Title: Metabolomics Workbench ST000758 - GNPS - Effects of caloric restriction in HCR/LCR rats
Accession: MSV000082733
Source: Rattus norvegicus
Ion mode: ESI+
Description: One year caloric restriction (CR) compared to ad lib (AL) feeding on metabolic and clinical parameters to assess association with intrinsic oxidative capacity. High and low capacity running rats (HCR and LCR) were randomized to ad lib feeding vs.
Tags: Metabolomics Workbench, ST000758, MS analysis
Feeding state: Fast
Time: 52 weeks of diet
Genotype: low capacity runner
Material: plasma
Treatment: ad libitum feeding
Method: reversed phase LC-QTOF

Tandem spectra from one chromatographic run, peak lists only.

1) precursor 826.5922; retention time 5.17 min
strong (>30%): 808.5789 826.5877
medium (5-30%): 184.0733

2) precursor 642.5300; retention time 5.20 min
strong (>30%): 507.4005 467.3708 589.4783 313.2734 607.4894
medium (5-30%): 369.3511 371.3579 277.2165 370.3501 269.1721 351.2583 397.3804 624.4419
weak (<5%): 625.4427 625.5074 227.1273 369.2473 229.1426

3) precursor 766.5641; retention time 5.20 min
strong (>30%): 766.5555 383.3307
medium (5-30%): 749.5306 731.5266 369.3490 367.3349 748.5263
weak (<5%): 713.5090 384.3336 331.1888 589.4875 381.1967 706.4392 437.3211 615.4910 363.1732 607.4097 398.2194

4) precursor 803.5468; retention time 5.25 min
strong (>30%): 785.5852
medium (5-30%): 184.0731
weak (<5%): 185.0764

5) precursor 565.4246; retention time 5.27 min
strong (>30%): 383.3301 565.4199
medium (5-30%): 219.1755 397.3465 369.3546
weak (<5%): 220.1756 368.3395 370.2574 361.2461 261.1662 397.3718

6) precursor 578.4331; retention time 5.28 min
strong (>30%): 578.4337 367.3354
medium (5-30%): 385.3475 159.1006 59.0621 518.4226 384.3290 383.3326 537.3962
weak (<5%): 369.3508 385.3662 483.3948 543.4643 518.4023 543.4398 543.3833 537.4252 561.4229

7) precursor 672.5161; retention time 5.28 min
strong (>30%): 637.4800 337.2722
medium (5-30%): 369.3516 283.2052 265.1956 357.2450 619.5012 370.3559 655.4745
weak (<5%): 371.3609 619.4516 199.1496 269.0966 223.1583 147.1158 383.3326 654.4604 637.5147

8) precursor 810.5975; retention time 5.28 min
strong (>30%): 810.5934 792.5870
medium (5-30%): 184.0724
weak (<5%): 369.3498

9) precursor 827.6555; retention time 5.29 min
strong (>30%): 809.5864
medium (5-30%): 184.0736
weak (<5%): 185.0767

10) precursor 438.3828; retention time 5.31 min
strong (>30%): 239.1488 438.3820 421.3487
medium (5-30%): 133.0883 421.2515 256.9739 421.3944 89.0599 421.2800 149.0228 177.1227
weak (<5%): 275.9861 238.8363 227.2019 119.0863 403.2505 403.2675 86.0966

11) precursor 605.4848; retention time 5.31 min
strong (>30%): 293.2098 370.3553 369.3537 587.4621 588.4641
medium (5-30%): 570.4300 147.1126 545.3203 588.4197 311.2681 277.2133 275.2001 179.1805 237.0840 97.1031 368.1740 81.0718
weak (<5%): 243.2086

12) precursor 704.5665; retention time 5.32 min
strong (>30%): 704.5655
medium (5-30%): 184.0739 185.0768 186.0780
weak (<5%): 369.3483 669.1588 669.4692 686.5463 687.4569 651.4604 367.3280 187.0800 701.5619 371.3632 686.5854
